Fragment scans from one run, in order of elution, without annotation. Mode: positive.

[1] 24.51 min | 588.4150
{"mz": [132.0492, 270.2568, 392.3240, 425.3062, 476.2978, 532.3093, 553.4285, 570.3615, 571.3622, 579.5676],
 "h": [1000, 45, 94, 88, 48, 173, 99, 352, 541, 42]}

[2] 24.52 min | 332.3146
{"mz": [122.0764, 275.2094, 276.1560, 284.2747, 288.2904, 296.3421, 313.3147, 314.2544, 315.2325, 332.3156],
 "h": [711, 48, 94, 545, 35, 67, 62, 677, 125, 1000]}

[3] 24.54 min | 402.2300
{"mz": [270.2776, 271.2798, 283.2622, 289.0974, 290.1011, 345.1602, 346.1635, 346.2487, 402.2256],
 "h": [36, 7, 110, 38, 42, 266, 439, 5, 1000]}

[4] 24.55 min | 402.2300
{"mz": [270.2612, 283.2513, 289.1466, 290.2119, 345.1470, 346.1595, 346.9441, 383.3325, 384.2390, 402.2317],
 "h": [92, 661, 20, 16, 714, 1000, 15, 18, 64, 251]}

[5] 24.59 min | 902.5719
{"mz": [287.0573, 603.1743, 717.5779, 771.6164, 846.5547, 866.4823, 867.5825, 884.6083, 885.5574, 902.5656],
 "h": [106, 87, 97, 58, 100, 207, 105, 1000, 195, 733]}

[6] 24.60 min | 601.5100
{"mz": [215.0722, 269.1757, 270.1690, 271.1823, 311.2703, 312.2998, 313.2435, 314.2362, 315.2297, 601.5061],
 "h": [34, 48, 79, 43, 44, 45, 559, 1000, 600, 49]}

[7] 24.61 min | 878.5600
{"mz": [286.9703, 510.3952, 594.3957, 599.5764, 693.6130, 712.3386, 842.7194, 843.5703, 860.5934, 861.6281],
 "h": [155, 436, 142, 135, 233, 141, 172, 183, 1000, 372]}

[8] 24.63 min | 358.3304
{"mz": [87.0348, 148.0408, 270.2284, 272.2701, 296.2974, 298.2950, 301.1701, 302.1676, 340.2607, 358.3251],
 "h": [118, 27, 31, 388, 23, 1000, 28, 76, 81, 897]}

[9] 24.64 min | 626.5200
{"mz": [171.0840, 201.1198, 203.1295, 239.1832, 269.1973, 270.1864, 313.2447, 339.2774, 340.2534, 369.2523],
 "h": [35, 38, 45, 41, 74, 35, 83, 1000, 453, 72]}

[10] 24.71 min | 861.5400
{"mz": [344.2340, 537.3474, 599.5400, 600.5248, 601.5280, 676.6586, 825.5970, 832.6083, 843.6084, 844.6019],
 "h": [57, 60, 278, 356, 1000, 67, 109, 52, 521, 83]}

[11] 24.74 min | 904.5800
{"mz": [286.9546, 288.0320, 309.2115, 341.3797, 385.3152, 843.3979, 844.6353, 886.6401, 887.6982, 904.5761],
 "h": [191, 27, 23, 39, 31, 25, 63, 238, 1000, 312]}

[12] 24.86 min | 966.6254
{"mz": [545.3346, 763.4103, 781.3820, 819.4508, 837.4713, 841.4891, 859.5362, 875.5118, 897.5963, 931.5096],
 "h": [378, 439, 740, 1000, 686, 519, 277, 405, 461, 673]}

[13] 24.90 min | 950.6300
{"mz": [476.3488, 690.5029, 765.3956, 803.5686, 821.4555, 890.1906, 890.8116, 915.5665, 932.6673, 933.7635],
 "h": [90, 97, 168, 98, 162, 93, 140, 185, 355, 1000]}

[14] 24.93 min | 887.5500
{"mz": [283.0306, 370.3143, 605.4824, 625.5926, 626.5521, 627.5474, 831.5432, 851.6304, 869.5848, 870.5091],
 "h": [43, 34, 31, 138, 243, 1000, 29, 38, 295, 65]}

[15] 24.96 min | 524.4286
{"mz": [184.0133, 195.0853, 270.2454, 281.1263, 288.2470, 324.1743, 342.1915, 506.4176, 507.4325, 524.4343],
 "h": [17, 28, 296, 35, 10, 10, 77, 688, 73, 1000]}

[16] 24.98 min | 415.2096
{"mz": [91.0563, 119.0614, 126.9850, 132.9997, 247.0350, 277.0625, 279.0688, 295.0702, 359.2148, 397.3059],
 "h": [28, 1000, 77, 48, 30, 83, 37, 262, 45, 201]}

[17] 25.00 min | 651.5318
{"mz": [265.1825, 321.2666, 339.2427, 341.3340, 365.2777, 369.2532, 595.3346, 633.5125, 634.4763, 651.5264],
 "h": [525, 365, 796, 328, 309, 853, 579, 660, 341, 1000]}

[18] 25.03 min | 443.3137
{"mz": [155.1060, 199.1321, 200.1355, 233.1524, 270.2780, 271.2814, 288.2885, 298.3095, 359.2564, 387.2400],
 "h": [41, 295, 34, 39, 1000, 198, 51, 125, 39, 74]}

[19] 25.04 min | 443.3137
{"mz": [270.2432, 271.2354, 298.2726, 331.1540, 373.1582, 386.2659, 387.2221, 397.2766, 424.3671, 425.3017],
 "h": [298, 90, 44, 76, 40, 51, 1000, 40, 39, 242]}

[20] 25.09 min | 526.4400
{"mz": [195.1376, 196.1409, 270.2785, 271.2819, 281.1739, 282.1776, 343.2303, 507.4231, 508.4260, 526.4366],
 "h": [154, 102, 295, 347, 42, 54, 37, 618, 150, 1000]}

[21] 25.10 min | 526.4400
{"mz": [195.1445, 196.1546, 270.3302, 271.3157, 272.2962, 281.2056, 282.2076, 343.2816, 507.5281, 508.4730],
 "h": [27, 19, 164, 206, 16, 25, 28, 19, 1000, 160]}

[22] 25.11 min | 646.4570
{"mz": [132.0281, 184.0495, 437.3425, 503.2474, 590.3982, 610.7716, 611.3959, 628.4620, 629.4029, 646.4479],
 "h": [673, 140, 579, 502, 387, 153, 327, 1000, 944, 675]}

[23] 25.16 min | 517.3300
{"mz": [292.0803, 347.1389, 348.1422, 349.1450, 403.2007, 404.2050, 405.2077, 460.2675, 461.2709, 517.3349],
 "h": [28, 52, 231, 206, 108, 581, 1000, 74, 278, 29]}

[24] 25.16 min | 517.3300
{"mz": [403.2036, 404.2018, 405.1998, 459.3163, 460.3012, 461.2367, 461.8602],
 "h": [22, 72, 56, 138, 1000, 871, 51]}

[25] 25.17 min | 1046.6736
{"mz": [286.2896, 630.5665, 869.7430, 899.3774, 955.5337, 973.5472, 1010.5641, 1011.6076, 1028.7971, 1029.7616],
 "h": [499, 158, 207, 253, 148, 223, 230, 174, 1000, 252]}

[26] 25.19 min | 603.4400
{"mz": [263.2177, 265.2106, 319.2401, 341.2973, 345.2625, 346.2618, 528.5084, 529.4916, 547.4818, 585.4633],
 "h": [376, 975, 543, 318, 625, 1000, 332, 329, 414, 746]}

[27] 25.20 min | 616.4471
{"mz": [298.2981, 453.4370, 515.4341, 560.3671, 580.4556, 581.4182, 597.7850, 598.4808, 599.4745, 607.4979],
 "h": [229, 158, 285, 354, 208, 427, 350, 1000, 626, 774]}

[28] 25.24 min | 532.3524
{"mz": [391.3437, 420.2078, 473.3455, 474.2715, 475.2876, 476.2664, 477.2150, 497.3282, 514.4298, 515.3694],
 "h": [51, 74, 40, 173, 246, 1000, 84, 63, 216, 167]}

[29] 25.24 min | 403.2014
{"mz": [196.9989, 291.0522, 292.0601, 347.1323, 348.1208, 348.7259, 385.1999, 386.2495, 403.2026],
 "h": [11, 33, 26, 829, 1000, 44, 15, 26, 215]}

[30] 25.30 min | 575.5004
{"mz": [237.1591, 263.2084, 265.2184, 313.2528, 319.2311, 339.2701, 501.4594, 516.3380, 557.3993, 575.5077],
 "h": [241, 203, 303, 681, 326, 219, 150, 431, 312, 1000]}

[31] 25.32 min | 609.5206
{"mz": [225.1795, 263.2385, 281.2318, 321.1710, 322.1700, 355.0222, 553.3470, 573.3765, 591.4741, 592.3737],
 "h": [373, 242, 1000, 459, 219, 315, 412, 282, 545, 381]}

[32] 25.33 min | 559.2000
{"mz": [183.1317, 184.1579, 270.2686, 271.2766, 339.9864, 341.9860, 503.1910, 540.4825, 541.5096, 542.1664],
 "h": [100, 22, 75, 58, 29, 82, 74, 40, 155, 1000]}

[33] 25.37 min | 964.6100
{"mz": [723.3254, 761.5003, 779.4083, 817.3884, 835.4661, 873.5287, 891.5991, 929.4821, 946.6589, 947.6119],
 "h": [332, 245, 616, 275, 649, 334, 285, 681, 549, 1000]}

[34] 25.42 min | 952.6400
{"mz": [710.3749, 711.3727, 749.4448, 766.4573, 767.4351, 805.4882, 822.5938, 823.4948, 879.5416, 917.6212],
 "h": [131, 189, 118, 365, 696, 292, 436, 1000, 141, 145]}

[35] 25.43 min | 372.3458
{"mz": [116.0940, 129.0279, 270.2470, 270.9241, 283.2421, 298.3027, 316.2916, 354.3023, 355.2234, 356.0711],
 "h": [119, 521, 1000, 67, 168, 165, 372, 92, 93, 934]}

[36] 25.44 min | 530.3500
{"mz": [122.0708, 267.1139, 270.2779, 271.2808, 300.9085, 417.2165, 418.2201, 473.2791, 474.2826, 530.3497],
 "h": [231, 155, 256, 191, 158, 610, 1000, 311, 933, 262]}

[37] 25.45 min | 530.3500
{"mz": [270.2220, 389.2507, 417.1923, 418.2606, 473.2831, 474.2865, 475.2765, 511.5244, 512.4222, 513.3305],
 "h": [54, 74, 46, 41, 696, 887, 98, 101, 227, 1000]}

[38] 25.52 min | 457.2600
{"mz": [301.1462, 345.0992, 355.2031, 357.2145, 373.1867, 383.1681, 397.2538, 401.1842, 401.7928, 439.2416],
 "h": [116, 44, 23, 434, 29, 38, 22, 1000, 35, 322]}

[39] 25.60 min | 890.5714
{"mz": [283.0238, 506.2133, 609.5182, 631.4965, 705.5413, 834.5027, 854.6873, 861.5991, 872.5813, 873.5557],
 "h": [118, 156, 216, 238, 183, 249, 125, 104, 1000, 153]}

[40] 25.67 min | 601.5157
{"mz": [239.1531, 271.2103, 289.2215, 313.2595, 314.2350, 339.2549, 345.2392, 527.4847, 545.3782, 583.4445],
 "h": [177, 198, 188, 1000, 168, 201, 737, 144, 142, 148]}

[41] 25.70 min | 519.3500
{"mz": [388.2096, 406.2210, 444.2946, 445.2928, 461.3628, 462.3065, 463.2463, 463.9597, 500.3401, 501.3259],
 "h": [27, 47, 130, 68, 151, 1000, 502, 22, 70, 39]}

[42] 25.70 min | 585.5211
{"mz": [203.1410, 269.1988, 271.2238, 281.2118, 287.2154, 297.1252, 298.1393, 299.2744, 529.3420, 567.4482],
 "h": [308, 1000, 167, 269, 224, 840, 752, 193, 133, 132]}

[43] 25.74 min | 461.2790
{"mz": [331.1468, 355.2469, 387.2166, 405.2009, 405.8369, 425.2702, 443.2552, 443.9948],
 "h": [29, 11, 253, 1000, 44, 19, 203, 10]}

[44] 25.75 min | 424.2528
{"mz": [177.1273, 180.1149, 189.0901, 192.1136, 205.1226, 217.1227, 245.1527, 248.1761, 260.1760, 368.2313],
 "h": [76, 45, 60, 56, 54, 67, 129, 786, 1000, 210]}

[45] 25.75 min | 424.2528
{"mz": [248.1144, 260.1255, 312.1644, 342.2224, 354.1855, 367.2788, 368.1910, 396.3080, 406.2961, 407.2924],
 "h": [543, 1000, 137, 89, 168, 108, 693, 142, 677, 631]}

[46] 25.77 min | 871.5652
{"mz": [184.0724, 233.1532, 259.1657, 261.0343, 283.0177, 313.2503, 369.2759, 419.2562, 589.5168, 611.5409],
 "h": [908, 132, 79, 101, 1000, 90, 87, 116, 147, 176]}

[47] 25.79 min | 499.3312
{"mz": [183.0430, 270.2776, 298.3093, 299.3127, 331.1445, 387.2062, 442.2568, 443.2676, 463.2949, 499.3289],
 "h": [62, 60, 240, 69, 135, 627, 116, 1000, 42, 231]}

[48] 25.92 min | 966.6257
{"mz": [599.4170, 725.3040, 763.4008, 781.4087, 819.4623, 837.4500, 875.5150, 893.5527, 931.5873, 948.6630],
 "h": [71, 371, 229, 990, 589, 1000, 316, 350, 123, 88]}

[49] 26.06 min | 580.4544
{"mz": [265.1455, 266.2863, 267.2250, 270.2407, 271.2134, 281.0910, 337.1703, 524.4250, 562.4482, 563.4773],
 "h": [20, 21, 16, 1000, 22, 16, 64, 21, 244, 18]}

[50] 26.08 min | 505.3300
{"mz": [292.1180, 293.1194, 347.1757, 348.1788, 349.1814, 392.2044, 393.2080, 433.2837, 449.2715, 469.2590],
 "h": [65, 63, 92, 242, 306, 183, 320, 95, 122, 1000]}

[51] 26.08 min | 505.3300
{"mz": [392.2158, 393.2232, 405.2477, 447.3467, 448.3085, 449.2614, 449.8940, 461.3331, 469.2777, 487.3858],
 "h": [46, 61, 20, 57, 504, 1000, 39, 25, 149, 14]}

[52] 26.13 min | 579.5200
{"mz": [239.1811, 240.1570, 265.1969, 266.2256, 270.2116, 270.9322, 337.1265, 523.3043, 562.4352, 579.5264],
 "h": [24, 26, 45, 54, 1000, 39, 68, 27, 325, 245]}

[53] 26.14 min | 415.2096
{"mz": [91.0372, 119.0468, 126.9750, 133.0099, 247.0583, 277.0454, 279.1076, 295.0820, 359.1676, 397.2615],
 "h": [30, 1000, 75, 53, 27, 77, 34, 271, 31, 69]}

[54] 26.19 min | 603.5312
{"mz": [135.0491, 149.0948, 163.0675, 247.1914, 265.2065, 321.2293, 529.4959, 547.4811, 585.4935, 603.5392],
 "h": [60, 56, 39, 173, 1000, 263, 175, 48, 48, 858]}

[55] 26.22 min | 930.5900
{"mz": [653.3580, 656.4426, 670.4840, 674.5383, 857.5079, 874.5276, 895.7106, 901.9734, 912.7151, 913.6551],
 "h": [156, 280, 128, 210, 176, 477, 193, 125, 1000, 166]}

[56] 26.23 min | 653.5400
{"mz": [159.0533, 171.0418, 185.0578, 267.1963, 341.2714, 342.2646, 343.2558, 367.2399, 368.2307, 597.3782],
 "h": [119, 138, 127, 126, 873, 1000, 211, 180, 211, 118]}

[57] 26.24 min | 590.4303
{"mz": [303.1313, 313.2651, 314.2417, 420.1598, 476.2774, 530.4182, 534.3587, 544.3224, 572.4334, 573.3630],
 "h": [242, 70, 111, 119, 388, 72, 96, 110, 231, 1000]}

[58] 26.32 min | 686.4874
{"mz": [175.0679, 193.0894, 211.0959, 228.1393, 347.1631, 403.1964, 459.2669, 613.3889, 668.6293, 669.4910],
 "h": [90, 72, 38, 1000, 48, 159, 274, 56, 28, 533]}

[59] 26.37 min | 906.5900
{"mz": [624.3986, 646.6154, 721.4106, 777.4873, 819.5780, 870.6295, 871.5750, 877.6298, 888.6055, 889.5959],
 "h": [128, 239, 226, 281, 108, 175, 162, 227, 1000, 739]}

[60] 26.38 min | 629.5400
{"mz": [203.1295, 204.1312, 269.1995, 270.1991, 271.1942, 341.3129, 342.2932, 343.2838, 344.2440, 396.3013],
 "h": [34, 29, 52, 61, 24, 687, 1000, 385, 26, 24]}

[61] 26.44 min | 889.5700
{"mz": [270.1794, 341.3118, 342.3258, 343.2480, 344.1999, 627.5479, 628.5897, 629.5520, 871.5978, 872.6031],
 "h": [26, 30, 37, 38, 34, 199, 292, 1000, 125, 41]}

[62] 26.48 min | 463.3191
{"mz": [290.2002, 337.1788, 390.3093, 407.2434, 425.3936, 427.3353, 435.3739, 445.2805, 446.1764, 448.3322],
 "h": [111, 148, 107, 947, 201, 102, 115, 1000, 349, 320]}

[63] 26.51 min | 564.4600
{"mz": [265.1327, 270.2748, 271.1080, 288.2521, 321.2033, 382.2682, 546.4813, 547.4689],
 "h": [16, 1000, 28, 16, 218, 17, 508, 20]}

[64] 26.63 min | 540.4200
{"mz": [270.2461, 271.2475, 288.2626, 344.2465, 358.2441, 466.3649, 484.3644, 521.4724, 522.4218, 523.3792],
 "h": [684, 169, 108, 125, 71, 128, 1000, 506, 631, 154]}

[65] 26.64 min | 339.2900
{"mz": [95.0877, 135.0664, 247.2037, 265.2341, 282.1659, 283.1504, 303.2740, 321.2663, 323.1740, 324.1966],
 "h": [141, 165, 370, 762, 245, 1000, 133, 474, 283, 141]}

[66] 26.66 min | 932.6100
{"mz": [286.9280, 627.6195, 691.4497, 729.5872, 747.5366, 803.4966, 876.5638, 903.5817, 914.6409, 915.6766],
 "h": [1000, 410, 273, 280, 375, 406, 375, 287, 783, 230]}

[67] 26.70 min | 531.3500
{"mz": [325.1559, 418.2483, 419.2274, 457.3329, 473.3530, 474.3330, 475.3062, 513.3481, 514.0138],
 "h": [19, 20, 19, 86, 43, 285, 312, 1000, 44]}

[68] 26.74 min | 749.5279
{"mz": [184.0028, 550.4838, 563.5389, 564.5276, 577.5565, 651.6555, 713.5008, 719.4163, 731.5072, 732.4641],
 "h": [560, 250, 90, 709, 198, 166, 190, 938, 1000, 218]}

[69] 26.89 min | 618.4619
{"mz": [363.1124, 489.3648, 531.3688, 545.5074, 562.3530, 583.4730, 599.7388, 600.4760, 601.4301, 618.4537],
 "h": [142, 77, 614, 115, 89, 164, 95, 1000, 528, 290]}

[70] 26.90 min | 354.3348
{"mz": [88.0863, 267.0125, 285.0942, 297.1358, 298.1605, 309.3466, 336.2947, 337.3277, 339.1373, 354.3302],
 "h": [1000, 840, 93, 127, 170, 80, 287, 243, 135, 630]}

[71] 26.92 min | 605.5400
{"mz": [263.1889, 264.1727, 265.2067, 266.2129, 267.2125, 320.2387, 321.2450, 531.4868, 549.3910, 587.4504],
 "h": [243, 272, 1000, 280, 455, 344, 320, 263, 307, 364]}

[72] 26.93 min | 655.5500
{"mz": [185.0481, 267.1940, 341.2508, 342.2600, 369.2445, 370.2272, 520.3441, 521.3468, 599.3192, 637.5009],
 "h": [306, 331, 716, 799, 570, 766, 298, 1000, 621, 633]}

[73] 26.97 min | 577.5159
{"mz": [135.0149, 149.0370, 237.1321, 239.1477, 247.1768, 265.1883, 313.2223, 321.2309, 341.3283, 503.4647],
 "h": [75, 85, 97, 500, 258, 1000, 113, 366, 106, 210]}

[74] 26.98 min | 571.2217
{"mz": [197.1238, 270.3011, 298.2454, 339.9984, 514.4004, 515.2941, 552.5285, 554.0788, 554.7358, 562.9766],
 "h": [167, 14, 17, 103, 37, 130, 68, 1000, 20, 26]}

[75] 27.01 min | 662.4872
{"mz": [184.0071, 341.2533, 551.3297, 564.4759, 589.4933, 606.2924, 607.3656, 627.4321, 644.3834, 645.4888],
 "h": [271, 597, 83, 87, 77, 156, 719, 419, 637, 1000]}

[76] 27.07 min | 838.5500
{"mz": [627.5359, 639.5179, 651.5657, 652.5863, 653.5558, 740.5924, 820.5773],
 "h": [141, 16, 88, 137, 1000, 10, 38]}

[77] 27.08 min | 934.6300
{"mz": [282.9791, 652.5802, 673.6021, 674.5461, 675.5522, 676.6887, 878.6168, 899.5831, 916.7313, 917.6435],
 "h": [103, 82, 137, 1000, 68, 80, 124, 79, 366, 76]}

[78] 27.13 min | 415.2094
{"mz": [119.0256, 126.9700, 132.9887, 219.0074, 277.0337, 295.0473, 358.2109, 359.1959, 396.3344, 397.2763],
 "h": [1000, 77, 54, 67, 79, 265, 53, 51, 42, 121]}

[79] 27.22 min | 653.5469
{"mz": [171.0497, 185.0585, 213.0982, 267.1896, 341.2602, 342.3196, 367.3083, 369.2481, 597.3461, 653.5405],
 "h": [224, 222, 252, 259, 1000, 260, 418, 742, 279, 867]}

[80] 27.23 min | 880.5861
{"mz": [184.0232, 570.3914, 621.5560, 695.5341, 782.7321, 793.5070, 834.6107, 845.6165, 862.6052, 863.6960],
 "h": [130, 444, 186, 72, 71, 405, 75, 145, 1000, 190]}

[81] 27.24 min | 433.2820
{"mz": [98.9838, 281.1274, 300.3149, 315.2276, 327.2278, 351.2031, 363.2043, 377.2592, 397.3058, 433.2821],
 "h": [15, 12, 15, 40, 175, 10, 361, 33, 873, 1000]}

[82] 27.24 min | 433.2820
{"mz": [299.3095, 320.8530, 322.9934, 363.1785, 364.1548, 377.2095, 397.2909, 398.4350, 415.3950, 416.2313],
 "h": [13, 23, 24, 519, 53, 181, 1000, 53, 86, 20]}

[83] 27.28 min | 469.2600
{"mz": [298.3097, 316.3199, 363.2046, 397.3062, 399.1813, 433.2827, 469.2593],
 "h": [20, 16, 91, 54, 212, 910, 1000]}

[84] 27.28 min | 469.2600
{"mz": [298.2891, 316.3079, 367.2258, 395.2618, 399.1772, 412.2738, 413.2575, 433.2725, 433.9614, 451.3495],
 "h": [14, 17, 12, 15, 268, 11, 63, 1000, 45, 41]}

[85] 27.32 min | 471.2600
{"mz": [288.2886, 298.3092, 363.2045, 365.2013, 397.3057, 401.1782, 433.2826, 434.2851, 435.2799, 471.2561],
 "h": [36, 33, 39, 38, 46, 209, 332, 73, 362, 1000]}

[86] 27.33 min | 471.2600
{"mz": [270.2459, 288.3006, 298.2920, 400.2034, 401.1848, 415.2552, 433.2884, 434.3166, 435.2932, 453.3392],
 "h": [39, 94, 72, 77, 611, 162, 890, 131, 1000, 97]}

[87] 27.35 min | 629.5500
{"mz": [163.0894, 267.1994, 271.1564, 289.1925, 327.2231, 341.2864, 342.2799, 343.2729, 345.2520, 555.5208],
 "h": [132, 216, 186, 265, 107, 711, 858, 439, 1000, 150]}

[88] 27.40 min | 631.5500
{"mz": [163.0590, 267.1956, 268.1971, 289.1825, 290.1964, 342.2775, 345.2357, 346.2327, 347.2141, 556.5217],
 "h": [178, 200, 184, 223, 244, 194, 709, 1000, 231, 196]}

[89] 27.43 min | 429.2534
{"mz": [298.3204, 309.2801, 317.1460, 318.8940, 327.1870, 341.0063, 373.1922, 374.2108, 410.3795, 411.3083],
 "h": [16, 25, 32, 23, 15, 89, 1000, 33, 15, 57]}

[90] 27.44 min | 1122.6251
{"mz": [289.0959, 573.3309, 741.5115, 759.4346, 857.4750, 873.4047, 909.5275, 989.6110, 1007.6423, 1105.4991],
 "h": [102, 161, 57, 64, 1000, 36, 67, 141, 72, 178]}

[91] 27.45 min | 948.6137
{"mz": [527.2942, 545.3570, 763.4839, 801.4548, 819.4452, 857.5908, 875.6134, 913.6567, 930.7461, 931.7386],
 "h": [100, 105, 203, 205, 1000, 221, 389, 256, 259, 297]}

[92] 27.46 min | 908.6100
{"mz": [282.9872, 628.6456, 647.5582, 648.5046, 649.6310, 650.5423, 873.6644, 879.6382, 890.6208, 891.5914],
 "h": [457, 495, 204, 825, 392, 887, 219, 817, 1000, 352]}

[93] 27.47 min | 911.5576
{"mz": [259.1378, 282.9358, 627.3800, 629.5291, 649.5019, 650.5251, 651.5447, 669.5228, 893.5320],
 "h": [11, 438, 20, 214, 24, 33, 1000, 48, 16]}

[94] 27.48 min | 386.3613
{"mz": [130.0428, 143.0298, 270.2678, 297.2533, 298.3068, 329.2131, 330.2157, 367.2982, 368.3009, 386.3662],
 "h": [128, 405, 1000, 68, 96, 81, 357, 72, 194, 678]}

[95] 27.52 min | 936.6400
{"mz": [676.5210, 694.4077, 695.3652, 732.4499, 733.4291, 750.4567, 751.4252, 789.5696, 807.5048, 901.6400],
 "h": [145, 155, 254, 154, 302, 550, 1000, 156, 241, 182]}

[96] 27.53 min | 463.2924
{"mz": [155.1596, 172.9972, 329.0760, 345.1161, 363.2052, 427.3153, 463.2924],
 "h": [44, 40, 39, 50, 239, 230, 1000]}

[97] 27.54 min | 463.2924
{"mz": [197.0659, 363.1946, 381.2546, 407.2458, 427.3012, 428.0741, 433.2697, 435.3076, 445.3133, 446.2503],
 "h": [27, 775, 16, 127, 1000, 50, 92, 17, 197, 29]}

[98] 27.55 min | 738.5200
{"mz": [184.0096, 185.0095, 185.9970, 378.2048, 555.4873, 597.5673, 608.4703, 682.4520, 720.4775, 721.5446],
 "h": [1000, 294, 117, 24, 19, 21, 15, 22, 54, 25]}

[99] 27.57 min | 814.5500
{"mz": [183.9899, 478.3016, 594.3667, 603.5169, 627.5455, 628.5706, 629.5272, 630.1770, 778.5038, 796.5620],
 "h": [49, 30, 101, 61, 110, 167, 1000, 39, 30, 182]}

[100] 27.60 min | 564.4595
{"mz": [270.2371, 271.1567, 321.1797, 382.2486, 398.1566, 458.2057, 508.4507, 546.4622, 547.4476, 564.4558],
 "h": [532, 22, 152, 23, 12, 26, 20, 344, 31, 1000]}

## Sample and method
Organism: Homo sapiens
Acquired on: LTQ Orbitrap Velos
Study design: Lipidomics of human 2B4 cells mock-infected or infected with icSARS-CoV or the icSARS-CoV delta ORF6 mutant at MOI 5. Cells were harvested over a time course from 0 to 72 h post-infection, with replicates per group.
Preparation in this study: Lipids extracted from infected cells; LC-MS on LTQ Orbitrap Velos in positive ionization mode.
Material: cells
Dose: MOI 5
Time: 12 h post-infection
Strain: 2B4
Method: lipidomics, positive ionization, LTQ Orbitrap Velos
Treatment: mock infection
Data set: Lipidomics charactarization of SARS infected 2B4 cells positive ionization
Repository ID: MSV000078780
